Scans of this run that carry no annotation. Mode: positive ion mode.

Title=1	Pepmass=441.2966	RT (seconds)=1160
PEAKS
113.082: 102 | 183.211: 72 | 207.132: 77 | 224.201: 67 | 239.923: 75 | 245.211: 70 |
263.908: 87 | 305.152: 92 | 314.837: 69 | 315.156: 128 | 323.152: 84 | 335.099: 72 |
337.830: 80 | 358.363: 75 | 359.368: 79 | 371.162: 126 | 380.363: 79 | 398.325: 69 |
423.387: 88 | 438.411: 177 | 439.379: 133 | 441.298: 999

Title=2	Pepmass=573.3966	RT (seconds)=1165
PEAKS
163.122: 60 | 177.822: 58 | 189.157: 66 | 191.043: 58 | 226.960: 55 | 236.136: 113 |
261.150: 69 | 262.909: 55 | 293.035: 66 | 319.219: 64 | 333.849: 61 | 362.931: 87 |
441.296: 80 | 525.868: 57 | 527.389: 57 | 564.986: 63 | 570.414: 60 | 570.848: 63 |
571.354: 66 | 571.480: 88 | 571.518: 58 | 573.397: 999

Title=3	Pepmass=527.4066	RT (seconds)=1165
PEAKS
124.970: 275 | 135.113: 219 | 136.010: 235 | 169.140: 204 | 217.100: 214 | 218.053: 214 |
226.952: 560 | 229.804: 321 | 267.111: 235 | 296.949: 209 | 327.227: 219 | 420.330: 224 |
433.398: 219 | 465.370: 229 | 469.329: 219 | 472.365: 209 | 510.402: 438 | 512.440: 699 |
513.279: 224 | 513.439: 296 | 525.286: 999 | 525.387: 479

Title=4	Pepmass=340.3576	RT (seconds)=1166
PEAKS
91.052: 61 | 97.104: 76 | 102.089: 66 | 114.094: 48 | 121.097: 64 | 130.116: 52 |
169.124: 49 | 191.176: 57 | 198.183: 60 | 199.935: 58 | 203.077: 74 | 228.225: 64 |
295.259: 54 | 312.321: 52 | 321.323: 52 | 333.407: 81 | 334.306: 56 | 338.144: 65 |
338.342: 166 | 340.355: 999

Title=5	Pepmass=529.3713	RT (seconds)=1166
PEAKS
90.975: 59 | 97.047: 63 | 155.123: 51 | 176.053: 62 | 176.118: 54 | 226.950: 99 |
262.872: 62 | 343.223: 53 | 352.307: 67 | 358.272: 53 | 362.921: 55 | 393.201: 102 |
417.802: 57 | 426.327: 55 | 461.037: 57 | 465.192: 62 | 512.439: 275 | 518.475: 57 |
526.390: 63 | 526.814: 57 | 527.401: 138 | 529.369: 999

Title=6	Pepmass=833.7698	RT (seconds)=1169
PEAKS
173.078: 540 | 226.949: 216 | 321.333: 81 | 362.921: 74 | 363.274: 170 | 421.364: 173 |
430.912: 74 | 461.426: 209 | 462.433: 131 | 469.362: 65 | 498.905: 79 | 561.472: 73 |
566.881: 107 | 579.469: 155 | 581.474: 119 | 634.884: 69 | 702.868: 95 | 777.705: 99 |
778.707: 72 | 829.756: 62 | 831.746: 191 | 833.769: 999

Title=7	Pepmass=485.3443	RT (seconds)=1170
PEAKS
137.133: 88 | 196.051: 54 | 226.944: 60 | 227.145: 58 | 233.159: 54 | 334.260: 75 |
336.921: 55 | 349.197: 75 | 352.903: 62 | 385.226: 88 | 386.227: 57 | 425.372: 67 |
441.301: 595 | 441.356: 60 | 442.302: 191 | 443.236: 62 | 482.294: 72 | 482.809: 57 |
483.300: 72 | 483.351: 69 | 483.387: 88 | 485.347: 999

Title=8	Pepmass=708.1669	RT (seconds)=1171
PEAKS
145.072: 175 | 158.963: 398 | 173.056: 141 | 226.951: 365 | 311.286: 141 | 366.374: 144 |
437.094: 147 | 437.818: 153 | 438.930: 141 | 458.287: 153 | 508.506: 159 | 521.932: 168 |
658.385: 147 | 672.927: 165 | 703.881: 147 | 705.485: 358 | 705.647: 193 | 705.686: 346 |
706.370: 144 | 706.471: 221 | 706.521: 178 | 708.170: 999

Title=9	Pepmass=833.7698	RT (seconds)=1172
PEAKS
173.078: 621 | 216.919: 114 | 226.951: 376 | 265.972: 117 | 321.327: 115 | 361.271: 169 |
363.276: 174 | 364.267: 107 | 421.359: 229 | 461.424: 349 | 462.432: 174 | 566.891: 134 |
579.473: 172 | 727.677: 182 | 775.672: 169 | 776.683: 114 | 777.695: 123 | 778.709: 182 |
779.695: 126 | 815.763: 103 | 831.773: 145 | 833.769: 999

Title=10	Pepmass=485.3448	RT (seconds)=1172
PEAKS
109.099: 92 | 129.990: 111 | 168.990: 86 | 215.027: 176 | 226.951: 107 | 265.966: 96 |
288.990: 118 | 312.927: 120 | 364.083: 101 | 372.782: 111 | 385.230: 92 | 388.339: 99 |
405.203: 103 | 432.937: 96 | 439.309: 96 | 441.304: 476 | 442.301: 500 | 443.294: 96 |
482.250: 141 | 483.275: 118 | 483.367: 191 | 485.346: 999

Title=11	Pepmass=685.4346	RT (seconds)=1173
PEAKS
158.960: 139 | 226.944: 60 | 268.014: 70 | 292.012: 57 | 304.952: 77 | 309.086: 66 |
332.274: 61 | 346.974: 56 | 355.061: 56 | 382.263: 84 | 416.493: 58 | 460.443: 67 |
482.276: 60 | 515.497: 61 | 532.478: 77 | 534.475: 63 | 652.872: 67 | 667.577: 63 |
667.894: 57 | 671.610: 107 | 682.961: 58 | 685.431: 999

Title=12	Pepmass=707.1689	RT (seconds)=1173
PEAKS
158.965: 105 | 160.975: 44 | 198.962: 53 | 216.924: 50 | 217.104: 45 | 226.951: 151 |
301.198: 41 | 342.359: 52 | 357.320: 45 | 362.919: 54 | 418.746: 50 | 430.909: 53 |
433.922: 61 | 437.249: 44 | 451.205: 41 | 551.524: 46 | 603.761: 45 | 703.682: 50 |
704.522: 51 | 705.417: 61 | 705.476: 125 | 707.167: 999

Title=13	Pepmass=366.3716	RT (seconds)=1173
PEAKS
74.067: 72 | 95.082: 79 | 124.116: 80 | 149.133: 107 | 198.186: 80 | 199.198: 67 |
210.122: 75 | 212.207: 75 | 226.213: 67 | 244.087: 92 | 253.873: 82 | 273.194: 77 |
291.189: 72 | 325.131: 125 | 331.339: 215 | 332.340: 89 | 349.342: 281 | 350.347: 70 |
355.073: 69 | 359.316: 76 | 364.253: 139 | 366.368: 999

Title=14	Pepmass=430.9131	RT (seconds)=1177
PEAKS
122.057: 61 | 136.043: 54 | 140.075: 86 | 158.965: 169 | 172.107: 61 | 223.266: 63 |
226.952: 999 | 227.950: 61 | 250.137: 63 | 289.107: 60 | 296.953: 51 | 318.161: 69 |
332.289: 111 | 333.299: 70 | 362.927: 82 | 372.327: 69 | 412.190: 51 | 428.315: 63 |
429.302: 87 | 429.371: 64

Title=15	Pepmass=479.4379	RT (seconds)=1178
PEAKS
95.035: 70 | 100.965: 67 | 143.187: 84 | 163.077: 62 | 265.031: 62 | 321.326: 206 |
322.328: 94 | 349.146: 63 | 351.187: 70 | 361.356: 77 | 396.419: 69 | 399.194: 62 |
421.358: 131 | 435.391: 71 | 438.315: 63 | 441.233: 66 | 441.300: 446 | 442.304: 135 |
461.429: 603 | 462.424: 99 | 463.443: 107 | 479.438: 999

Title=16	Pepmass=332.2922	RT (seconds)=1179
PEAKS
100.106: 69 | 129.986: 132 | 265.137: 64 | 265.960: 89 | 266.997: 103 | 283.291: 59 |
328.993: 67 | 329.243: 61 | 332.290: 999

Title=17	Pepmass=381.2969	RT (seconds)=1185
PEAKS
107.963: 39 | 143.990: 47 | 153.085: 37 | 161.016: 46 | 174.938: 36 | 221.940: 42 |
226.950: 109 | 227.955: 42 | 239.003: 49 | 242.923: 41 | 243.939: 71 | 246.914: 54 |
297.940: 37 | 301.686: 37 | 315.878: 40 | 338.135: 40 | 340.360: 50 | 361.244: 47 |
361.271: 45 | 377.655: 43 | 378.228: 55 | 381.295: 999

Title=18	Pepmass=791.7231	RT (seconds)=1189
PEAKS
158.957: 58 | 180.959: 32 | 226.954: 60 | 265.959: 36 | 315.986: 26 | 321.869: 31 |
354.332: 30 | 378.901: 28 | 379.311: 49 | 441.300: 27 | 533.364: 28 | 539.460: 34 |
542.406: 40 | 587.186: 30 | 592.852: 31 | 642.429: 32 | 770.870: 27 | 773.710: 29 |
787.679: 39 | 789.512: 30 | 789.705: 28 | 791.722: 999

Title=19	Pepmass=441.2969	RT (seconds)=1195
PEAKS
59.065: 48 | 165.034: 40 | 172.014: 46 | 226.952: 154 | 231.741: 40 | 239.960: 36 |
262.885: 37 | 270.271: 40 | 277.803: 39 | 282.828: 41 | 324.280: 41 | 341.337: 38 |
358.352: 68 | 359.341: 56 | 371.163: 48 | 373.219: 43 | 374.293: 39 | 438.241: 72 |
438.378: 52 | 439.236: 46 | 439.321: 65 | 441.296: 999

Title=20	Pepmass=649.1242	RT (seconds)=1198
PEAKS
134.013: 74 | 158.962: 77 | 174.932: 74 | 200.943: 74 | 226.951: 247 | 239.966: 80 |
243.928: 96 | 281.269: 85 | 294.937: 99 | 329.053: 74 | 362.922: 97 | 446.888: 77 |
521.583: 82 | 526.851: 74 | 554.393: 87 | 620.094: 76 | 630.597: 127 | 633.561: 93 |
646.558: 87 | 647.430: 136 | 647.566: 114 | 649.123: 999

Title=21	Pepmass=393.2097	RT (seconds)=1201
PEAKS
67.091: 31 | 123.941: 41 | 167.163: 35 | 186.992: 38 | 197.878: 35 | 213.878: 36 |
224.957: 33 | 256.120: 37 | 261.097: 36 | 284.927: 32 | 312.237: 45 | 312.828: 50 |
319.300: 31 | 321.166: 31 | 323.152: 33 | 323.213: 39 | 324.255: 40 | 327.215: 35 |
335.402: 34 | 336.326: 37 | 393.207: 999

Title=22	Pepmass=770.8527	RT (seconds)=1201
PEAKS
73.107: 85 | 129.985: 83 | 158.961: 224 | 174.083: 83 | 226.949: 999 | 283.276: 97 |
294.939: 216 | 362.917: 326 | 371.166: 89 | 416.193: 100 | 430.910: 332 | 483.388: 93 |
498.429: 89 | 498.896: 411 | 515.896: 87 | 522.981: 97 | 566.884: 237 | 633.138: 119 |
634.870: 220 | 702.878: 171 | 768.695: 95 | 770.859: 123

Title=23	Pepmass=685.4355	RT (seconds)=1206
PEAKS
173.083: 43 | 213.086: 48 | 217.123: 46 | 226.950: 104 | 227.949: 46 | 230.926: 55 |
265.964: 51 | 271.138: 40 | 281.940: 41 | 324.763: 45 | 395.303: 42 | 408.348: 46 |
430.900: 57 | 481.857: 42 | 502.900: 52 | 532.486: 57 | 547.009: 40 | 549.892: 51 |
573.883: 41 | 597.810: 52 | 669.166: 44 | 685.435: 999

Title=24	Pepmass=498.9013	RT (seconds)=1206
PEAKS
158.964: 188 | 172.128: 62 | 189.084: 58 | 226.951: 999 | 240.230: 60 | 248.754: 58 |
291.698: 58 | 294.926: 57 | 296.939: 57 | 362.923: 245 | 401.013: 57 | 432.861: 61 |
441.291: 64 | 442.302: 62 | 455.314: 61 | 467.302: 75 | 496.312: 72 | 496.826: 163 |
497.220: 64 | 497.265: 62 | 497.327: 62 | 497.382: 68

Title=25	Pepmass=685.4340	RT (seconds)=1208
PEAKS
226.948: 219 | 235.017: 65 | 249.126: 72 | 330.236: 74 | 354.321: 62 | 395.142: 74 |
410.904: 79 | 418.398: 62 | 427.373: 68 | 427.879: 68 | 429.990: 72 | 480.880: 77 |
481.234: 65 | 481.365: 66 | 495.714: 63 | 506.030: 69 | 524.294: 65 | 537.893: 71 |
582.562: 68 | 680.319: 65 | 683.600: 83 | 685.433: 999

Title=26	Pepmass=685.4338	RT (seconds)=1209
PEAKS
115.081: 54 | 172.112: 49 | 203.035: 57 | 254.899: 61 | 276.137: 57 | 278.966: 54 |
282.902: 53 | 296.993: 54 | 300.909: 56 | 305.205: 54 | 335.297: 48 | 337.301: 57 |
350.008: 48 | 389.171: 54 | 398.882: 54 | 406.085: 63 | 532.345: 61 | 647.081: 54 |
677.389: 56 | 681.633: 72 | 683.596: 99 | 685.436: 999

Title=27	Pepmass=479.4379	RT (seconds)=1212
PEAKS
84.880: 95 | 112.130: 109 | 154.059: 97 | 162.000: 114 | 186.027: 103 | 231.911: 103 |
315.096: 103 | 321.320: 112 | 350.905: 99 | 362.884: 124 | 401.011: 109 | 409.195: 112 |
410.904: 112 | 421.353: 202 | 424.735: 112 | 426.184: 109 | 435.189: 116 | 441.296: 107 |
442.284: 124 | 461.428: 353 | 462.430: 185 | 479.435: 999

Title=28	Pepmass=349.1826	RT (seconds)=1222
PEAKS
134.003: 60 | 144.002: 72 | 180.887: 58 | 185.890: 79 | 192.913: 59 | 218.103: 49 |
230.814: 49 | 240.850: 65 | 265.846: 65 | 279.965: 66 | 283.838: 66 | 307.844: 67 |
307.872: 55 | 327.775: 62 | 330.845: 59 | 336.707: 77 | 344.896: 66 | 347.173: 41 |
349.184: 999

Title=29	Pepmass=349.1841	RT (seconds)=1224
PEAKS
111.117: 44 | 115.073: 48 | 211.896: 46 | 212.882: 49 | 223.064: 43 | 232.787: 50 |
233.930: 55 | 246.871: 44 | 251.076: 46 | 251.098: 45 | 275.898: 43 | 276.284: 48 |
277.871: 44 | 285.887: 44 | 290.862: 44 | 297.770: 43 | 306.383: 44 | 316.895: 45 |
323.876: 45 | 325.836: 48 | 347.237: 45 | 349.187: 999

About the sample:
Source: Peltigera hymenina (lichen)
MS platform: maXis
Sample: material: lichen surface scrape; extract: 50:50 acetonitrile/water; method: UHPLC C18, Maxis Q-TOF, positive ESI
Study: Peltigera sp Lichen Average Surface Scrape
Accession: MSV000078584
